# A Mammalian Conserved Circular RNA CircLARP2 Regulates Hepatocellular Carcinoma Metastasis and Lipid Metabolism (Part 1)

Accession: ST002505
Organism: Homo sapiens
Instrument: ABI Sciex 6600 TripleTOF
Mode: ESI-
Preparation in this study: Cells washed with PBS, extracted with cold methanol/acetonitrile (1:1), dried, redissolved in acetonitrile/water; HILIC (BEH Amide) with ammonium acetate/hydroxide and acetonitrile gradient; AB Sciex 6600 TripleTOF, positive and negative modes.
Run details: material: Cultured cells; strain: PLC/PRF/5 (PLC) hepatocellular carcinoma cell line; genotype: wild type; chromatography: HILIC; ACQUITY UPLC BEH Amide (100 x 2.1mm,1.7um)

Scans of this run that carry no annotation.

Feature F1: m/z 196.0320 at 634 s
61.9863 11
79.9598 100
94.9237 3
110.0001 3
116.0739 5
117.9388 3
132.0514 3
159.8919 3
159.9185 4
160.8884 5
177.8945 9
177.9338 3

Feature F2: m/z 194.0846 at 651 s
41.9997 39
45.9953 39
61.9918 82
66.0032 14
76.9727 14
77.9720 25
80.9593 14
92.9273 25
108.0166 14
112.0135 14
121.0275 14
121.0646 14
132.0546 14
135.9648 14
135.9747 14
149.0587 25
150.0347 14
151.0260 14
159.8900 25
164.0729 14
176.8913 14
178.0556 100
179.0620 50
194.0832 86

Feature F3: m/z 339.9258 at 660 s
59.0149 16
61.9919 100
119.9464 16
183.0078 16
238.8301 16
256.2413 31

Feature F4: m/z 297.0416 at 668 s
41.9988 16
59.0127 26
61.9896 100
78.9166 9
79.9586 16
92.9315 9
116.9308 16
118.9895 9
119.0186 9
119.9448 9
121.9459 9
123.0486 9
125.0973 9
129.0891 9
132.0466 42
135.0342 9
148.0450 9
149.0159 26
149.0211 9
157.1181 16
183.0096 33
196.0104 33
197.0288 16
198.0458 9
199.1329 9
213.1870 16
264.9787 26
281.0149 16

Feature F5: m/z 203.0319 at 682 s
41.9979 4
59.0126 17
61.9896 17
66.0032 6
74.9654 4
76.9702 4
77.0430 17
79.9573 4
80.9643 6
81.0389 4
83.0486 4
92.0207 4
97.0506 4
97.0631 6
99.0849 4
99.9231 6
100.9243 24
101.0062 4
101.9191 4
101.9290 4
116.0527 6
117.9296 100
119.0155 6
121.0321 30
141.0014 13
143.1098 10
160.8812 6
160.8902 13

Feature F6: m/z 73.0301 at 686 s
55.0145 57
73.0304 100

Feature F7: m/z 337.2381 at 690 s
41.9942 4
59.0137 100
61.9907 14
79.9560 7
92.9246 4
96.9606 56
97.0644 4
116.9231 4
118.9250 4
119.9478 4
121.0351 4
146.9697 7
154.9485 11
157.1214 7
157.1302 4
163.0431 4
171.1361 37
172.9552 11
176.9174 4
176.9323 7
181.0530 4
194.9415 14
227.1967 7
236.8967 17
241.2113 7
254.8909 7
254.9066 19
255.2298 72

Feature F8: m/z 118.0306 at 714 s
84.9313 3
90.0367 3
100.9244 100
118.0290 8
